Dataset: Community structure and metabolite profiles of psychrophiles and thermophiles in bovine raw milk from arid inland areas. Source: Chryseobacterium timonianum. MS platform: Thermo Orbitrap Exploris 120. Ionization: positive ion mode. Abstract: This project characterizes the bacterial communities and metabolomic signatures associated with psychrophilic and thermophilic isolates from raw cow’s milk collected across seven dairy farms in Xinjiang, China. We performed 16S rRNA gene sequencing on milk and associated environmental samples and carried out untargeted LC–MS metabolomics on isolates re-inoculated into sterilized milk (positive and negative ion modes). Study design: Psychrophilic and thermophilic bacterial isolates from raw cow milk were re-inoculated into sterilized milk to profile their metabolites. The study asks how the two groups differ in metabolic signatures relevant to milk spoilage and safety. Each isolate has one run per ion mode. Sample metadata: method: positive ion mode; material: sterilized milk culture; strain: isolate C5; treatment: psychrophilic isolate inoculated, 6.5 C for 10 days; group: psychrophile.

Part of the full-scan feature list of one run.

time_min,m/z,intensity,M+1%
0.73,576.8461,2.2e5,-
0.73,644.8337,1.6e5,-
0.73,514.8765,1.6e5,-
0.73,184.8895,1.6e5,-
0.73,479.8548,1.5e5,-
0.73,712.8208,1.3e5,-
0.73,413.2676,1.3e5,31
0.73,650.8521,1.3e5,-
0.73,553.8557,1.1e5,-
0.73,389.8861,1.1e5,-
0.73,621.8437,1.1e5,-
0.73,974.8173,1.1e5,-
0.73,780.8083,1.1e5,-
0.73,252.8771,9.8e4,-
0.73,320.8656,9.1e4,-
0.73,485.8677,8.9e4,-
0.73,718.8386,8.7e4,-
0.73,638.8168,8.5e4,-
0.73,238.9080,8.1e4,-
0.73,310.9140,7.6e4,-
0.73,277.9109,7.6e4,-
0.73,848.7960,7.6e4,-
0.73,210.9783,7.3e4,-
0.73,524.8292,7.1e4,-
0.73,388.8527,7.0e4,-
0.73,510.8591,7.0e4,-
0.73,916.7842,6.7e4,-
0.73,706.8040,6.6e4,-
0.73,757.8181,6.5e4,-
0.73,414.9413,6.4e4,-
0.73,578.8461,6.4e4,-
0.73,244.0951,6.4e4,-
0.73,786.8272,6.3e4,-
0.73,922.8028,6.1e4,-
0.73,216.9234,5.8e4,-
0.73,317.9027,5.7e4,-
0.73,196.9619,5.6e4,-
0.73,592.8172,5.2e4,-
0.73,168.9200,5.2e4,-
0.73,421.8234,5.2e4,-
0.73,962.7814,5.2e4,-
0.73,668.8700,5.0e4,-
0.73,156.0426,3.6e5,7
0.73,128.0685,3.1e5,-
0.73,582.8642,1.3e5,-
0.73,317.1160,1.1e5,24
0.73,174.9385,9.5e4,-
0.73,547.8421,6.2e4,-
0.73,106.9509,6.1e4,-
0.74,247.1662,7.5e4,-
0.75,332.0963,5.7e4,-
0.75,105.0371,2.0e5,-
0.76,115.9643,3.0e5,-
0.76,102.0916,1.6e5,-
0.76,164.1286,1.1e5,-
0.76,882.1954,5.9e4,-
0.77,434.1191,2.7e5,32
0.77,515.1458,2.4e5,36
0.77,851.2659,1.9e5,46
0.77,596.1735,1.3e5,56
0.77,241.8845,1.3e5,-
0.77,523.1321,1.1e5,51
0.77,258.8872,1.0e5,-
0.77,677.1985,8.9e4,56
0.77,177.1238,7.5e4,-
0.77,758.2248,7.1e4,51
0.77,187.9605,5.5e4,-
0.77,689.2127,3.0e5,31
0.77,353.0927,3.0e5,36
0.77,172.0948,1.6e5,-
0.77,361.0788,1.3e5,43
0.77,282.9113,1.0e5,-
0.77,259.8952,1.0e5,-
0.77,604.1588,8.6e4,-
0.77,720.1422,8.5e4,-
0.77,111.5221,8.2e4,-
0.77,282.0503,5.9e4,-
0.77,558.0892,2.6e5,39
0.77,433.0942,2.6e5,-
0.77,465.0308,9.7e4,-
0.77,991.3379,7.0e4,-
0.77,264.0773,6.7e4,-
0.77,686.2048,6.7e4,-
0.77,589.1308,6.0e4,-
0.77,495.0646,5.3e4,-
0.77,170.0969,4.8e4,-
0.78,106.0501,2.6e5,-
0.78,900.2067,1.3e5,42
0.78,228.1349,1.2e5,-
0.78,869.2772,1.1e5,-
0.78,219.0406,1.1e5,-
0.78,525.9947,1.0e5,-
0.78,210.5335,8.8e4,-
0.78,605.1792,8.7e4,-
0.78,464.0232,7.5e4,-
0.78,162.1129,6.9e4,-
0.78,541.9664,6.8e4,-
0.78,775.2138,6.7e4,-
0.78,136.0485,6.5e4,-
0.78,216.1001,5.9e4,-
0.78,133.9750,5.6e4,-
0.78,232.0660,4.2e5,26
0.78,451.1108,3.5e5,43
0.78,448.1672,3.2e5,-
0.78,246.1106,2.8e5,-
0.78,181.0588,1.8e5,-
0.78,150.1128,1.5e5,-
0.78,213.5491,1.4e5,-
0.78,524.1520,1.4e5,-
0.78,240.5737,1.1e5,-
0.78,447.0458,1.0e5,-
0.78,684.2575,9.8e4,-
0.78,261.5151,9.6e4,-
0.78,418.1567,9.4e4,-
0.78,478.1659,9.0e4,-
0.78,392.0418,7.7e4,-
0.78,723.1918,5.8e4,-
0.78,496.9693,4.9e4,-
0.79,209.0500,4.2e5,16
0.79,280.0927,2.4e5,-
0.79,367.0828,2.3e5,-
0.79,276.0174,2.0e5,-
0.79,134.0452,2.0e5,-
0.79,769.1935,1.9e5,40
0.79,649.2202,1.8e5,-
0.79,389.0574,1.7e5,-
0.79,378.0254,1.5e5,-
0.79,364.0945,1.4e5,-
0.79,829.2838,1.4e5,-
0.79,192.0558,1.4e5,-
0.79,396.5396,1.3e5,-
0.79,738.6553,1.2e5,-
0.79,540.1446,1.2e5,-
0.79,211.1006,1.2e5,-
0.79,413.0881,1.2e5,-
0.79,411.0994,1.0e5,-
0.79,222.5355,9.9e4,-
0.79,349.1327,9.1e4,-
0.79,271.0821,8.9e4,-
0.79,532.1370,8.6e4,-
0.79,135.9457,8.1e4,-
0.79,310.1142,7.7e4,-
0.79,146.0816,7.1e4,-
0.79,846.3103,7.0e4,-
0.79,277.0015,6.0e4,-
0.79,367.0336,6.0e4,-
0.79,113.0170,5.4e4,-
0.79,703.1950,5.3e4,-
0.79,227.9835,5.2e4,-
0.79,441.1018,5.1e4,-
0.79,487.1670,4.5e5,22
0.79,199.0255,4.5e5,21
0.79,711.6972,4.5e5,-
0.79,290.0856,3.4e5,-
0.79,482.1856,3.3e5,15
0.79,343.1245,3.2e5,-
0.79,148.0609,3.0e5,-
0.79,203.0533,2.7e5,-
0.79,466.1542,2.7e5,-
0.79,432.1722,2.5e5,-
0.79,200.0257,2.4e5,-
0.79,130.5260,2.2e5,-
0.79,218.5413,2.2e5,-
0.79,182.0341,2.1e5,-
0.79,208.0309,2.1e5,-
0.79,614.1846,2.1e5,75
0.79,525.1681,2.1e5,53
0.79,476.1623,1.9e5,-
0.79,394.0406,1.8e5,-
0.79,289.0927,1.8e5,-
0.79,559.6120,1.7e5,102
0.79,120.0658,1.6e5,-
0.79,709.1969,1.4e5,42
0.79,785.2401,1.4e5,51
0.79,209.0312,1.4e5,-
0.79,452.1114,1.4e5,65
0.79,847.2945,1.4e5,39
0.79,567.0969,1.3e5,112
0.79,151.0393,1.3e5,-
0.79,441.0534,1.3e5,-
0.79,379.1220,1.2e5,-
0.79,793.2266,1.2e5,-
0.79,258.0066,1.1e5,-
0.79,201.0235,1.1e5,-
0.79,388.5536,1.0e5,-
0.79,739.6590,9.5e4,-
0.79,109.0287,9.3e4,-
0.79,101.0116,8.9e4,-
0.79,369.0306,8.8e4,-
0.79,909.7147,8.7e4,-
0.79,696.2254,8.7e4,60
0.79,462.1835,8.1e4,-
0.79,183.0505,7.4e4,-
0.79,216.9799,7.4e4,-
0.79,220.0603,6.9e4,-
0.79,435.0671,6.7e4,-
0.79,160.9660,6.5e4,-
0.79,397.5432,6.4e4,-
0.79,455.0735,5.8e4,-
0.79,186.9507,5.5e4,-
0.79,793.7275,5.4e4,-
0.79,866.2660,4.8e4,-
0.80,234.9908,3.3e5,-
0.80,369.0866,3.2e5,55
0.80,452.1298,3.1e5,33
0.80,456.0571,3.0e5,26
0.80,492.0241,2.9e5,-
0.80,226.1192,2.6e5,-
0.80,882.7558,2.2e5,-
0.80,622.1688,2.1e5,44
0.80,155.9748,2.1e5,-
0.80,460.1162,1.7e5,-
0.80,114.0664,1.7e5,-
0.80,729.1584,1.7e5,43
0.80,290.0576,1.6e5,-
0.80,736.1573,1.6e5,-
0.80,385.0932,1.2e5,-
0.80,204.5625,1.2e5,-
0.80,102.0552,1.1e5,-
0.80,730.6705,1.1e5,114
0.80,215.9722,1.0e5,-
0.80,240.0521,9.9e4,-
0.80,215.9958,8.6e4,-
0.80,463.0710,8.6e4,-
0.80,354.2862,7.4e4,-
0.80,902.2290,6.8e4,-
0.80,257.9830,6.7e4,-
0.80,279.9885,6.7e4,-
0.80,399.0441,6.0e4,-
0.80,342.1404,6.0e4,-
0.80,119.5281,4.9e4,-
0.80,233.9827,3.5e5,-
0.80,405.0516,3.1e5,25
0.80,576.0997,2.7e5,37
0.80,139.5313,2.3e5,-
0.80,254.9501,1.8e5,-
0.80,277.0902,1.3e5,-
0.80,258.1108,1.0e5,-
0.80,294.0042,9.3e4,-
0.80,483.0293,8.4e4,-
0.80,273.0824,8.1e4,-
0.80,198.0016,8.0e4,-
0.80,236.9910,7.7e4,-
0.80,120.0559,7.3e4,-
0.80,523.1873,7.2e4,-
0.80,547.1466,7.1e4,-
0.80,283.2640,6.9e4,-
0.80,178.9653,6.6e4,-
0.80,164.0558,6.5e4,-
0.80,186.9691,5.4e4,-
0.81,176.0922,3.4e5,-
0.81,173.0925,3.3e5,-
0.81,222.1130,3.0e5,17
0.81,159.0768,2.9e5,-
0.81,132.0771,1.7e5,-
0.81,178.0715,1.6e5,-
0.81,190.0203,1.1e5,-
0.81,162.0766,9.7e4,-
0.81,226.9549,9.6e4,-
0.81,208.9444,9.2e4,-
0.81,203.1146,9.2e4,-
0.81,189.1239,8.7e4,-
0.81,392.2888,8.1e4,-
0.81,268.1045,8.0e4,-
0.81,144.0659,7.5e4,-
0.81,193.9896,7.0e4,-
0.81,217.0377,6.9e4,-
0.81,104.0709,5.5e4,-
0.81,775.1365,2.4e5,53
0.81,164.0922,2.1e5,-
0.81,265.0237,1.2e5,-
0.81,208.0821,1.1e5,-
0.81,136.0621,1.1e5,-
0.81,114.0916,1.0e5,-
0.81,138.0554,8.7e4,-
0.81,190.1079,8.0e4,-
0.81,236.1501,7.1e4,-
0.81,208.1186,6.1e4,-
0.81,215.0668,5.9e4,-
0.82,237.0632,3.8e5,-
0.82,774.1293,1.8e5,-
0.82,437.0176,1.4e5,28
0.82,204.0872,1.2e5,-
0.82,759.1652,1.0e5,-
0.82,213.1372,9.3e4,-
0.82,176.1286,7.8e4,-
0.82,258.8873,5.1e4,-
0.82,488.0839,2.3e5,-
0.82,467.9898,1.1e5,-
0.82,434.0089,1.0e5,-
0.82,417.0483,9.6e4,-
0.82,469.9869,7.7e4,-
0.82,479.0888,6.5e4,-
0.82,168.0660,6.0e4,-
0.82,509.0958,5.7e4,-
0.82,184.0646,5.6e4,-
0.82,423.0656,5.4e4,-
0.82,209.9828,5.0e4,-
0.82,459.1302,4.9e4,-
0.83,119.0455,1.1e5,-
0.83,103.5094,8.0e4,-
0.83,115.0174,7.2e4,-
0.83,169.9904,5.0e4,-
0.83,205.9882,4.9e4,-
0.83,177.0075,3.2e5,-
0.83,181.9433,2.3e5,-
0.83,176.9534,1.3e5,-
0.83,188.0009,8.5e4,-
0.83,184.9516,8.0e4,-
0.83,194.1392,6.7e4,-
0.83,175.9548,6.0e4,-
0.83,186.0767,5.9e4,-
0.83,232.9988,4.8e4,-
0.84,127.0393,2.6e5,-
0.84,133.9272,2.2e5,-
0.84,238.0141,1.6e5,-
0.84,174.9575,1.6e5,-
0.84,133.9306,1.1e5,-
0.84,144.1023,7.6e4,-
0.84,145.9665,7.3e4,-
0.84,222.9700,6.9e4,-
0.84,163.0186,5.3e4,-
0.84,146.0928,2.9e5,-
0.84,151.9378,1.6e5,-
0.84,176.9280,1.4e5,-
0.84,170.9615,1.0e5,-
0.84,143.0819,7.8e4,-
0.84,183.9403,6.6e4,-
0.84,199.9540,5.1e4,-
0.85,188.0923,3.6e5,12
0.85,178.1232,3.5e5,9
0.85,196.1450,2.4e5,11
0.85,166.9435,1.4e5,-
0.85,174.1130,1.4e5,-
0.85,148.9329,8.6e4,-
0.85,130.0978,6.4e4,-
0.85,178.9499,5.2e4,-
0.85,189.9596,2.1e5,-
0.85,189.0738,1.2e5,-
0.85,192.1138,7.3e4,-
0.85,191.9569,6.9e4,-
0.85,151.9413,5.9e4,-
0.85,168.9406,5.2e4,-
0.86,174.9537,4.3e5,-
0.86,174.1494,8.7e4,-
0.86,192.1599,1.3e5,-
0.86,385.2749,5.2e4,-
0.87,521.3364,3.9e5,30
0.87,102.0915,2.3e5,-
0.87,256.8512,2.2e5,48
0.87,124.0872,2.0e5,-
0.87,168.0140,1.6e5,-
0.87,485.3592,1.4e5,47
0.87,230.1064,9.3e4,-
0.87,252.1602,8.0e4,-
0.87,134.0815,6.5e4,-
0.87,196.0091,5.8e4,-
0.87,273.2183,5.3e4,-
0.87,165.0551,5.0e4,-
0.87,255.2326,4.9e4,-
0.87,385.3458,4.8e4,-
0.87,293.1917,3.1e5,24
0.87,265.1967,2.8e5,36
0.87,208.1338,2.6e5,13
0.87,203.1786,2.0e5,-
0.87,334.1144,1.4e5,-
0.87,242.1757,1.4e5,58
0.87,352.1247,1.3e5,-
0.87,290.2335,8.3e4,-
0.87,316.1036,7.2e4,-
0.87,284.8348,6.6e4,-
0.87,384.7732,6.3e4,-
0.87,110.0603,5.8e4,-
0.87,441.3326,5.6e4,-
0.87,238.1444,4.9e4,-
0.87,288.1926,4.8e4,-
0.88,122.0967,2.3e5,-
0.88,121.0399,1.8e5,-
0.88,156.1387,1.7e5,15
0.88,182.0816,1.4e5,-
0.88,166.0980,1.2e5,-
0.88,268.1046,1.2e5,-
0.88,165.1139,1.0e5,-
0.88,137.0462,7.7e4,-
0.88,362.7600,7.6e4,-
0.88,358.1145,7.4e4,-
0.88,108.0810,7.4e4,-
0.88,207.9259,5.8e4,-
0.88,264.1888,5.5e4,-
0.88,218.1756,5.3e4,-
0.88,394.1356,2.6e5,14
0.88,145.0975,4.7e4,-
0.88,376.1252,8.6e4,-
0.88,260.9938,5.7e4,-
0.89,303.8847,1.3e5,-
0.89,203.9759,1.0e5,-
0.89,180.9594,9.7e4,-
0.89,143.0344,8.0e4,-
0.89,293.8559,1.4e5,-
0.89,149.9565,8.5e4,-
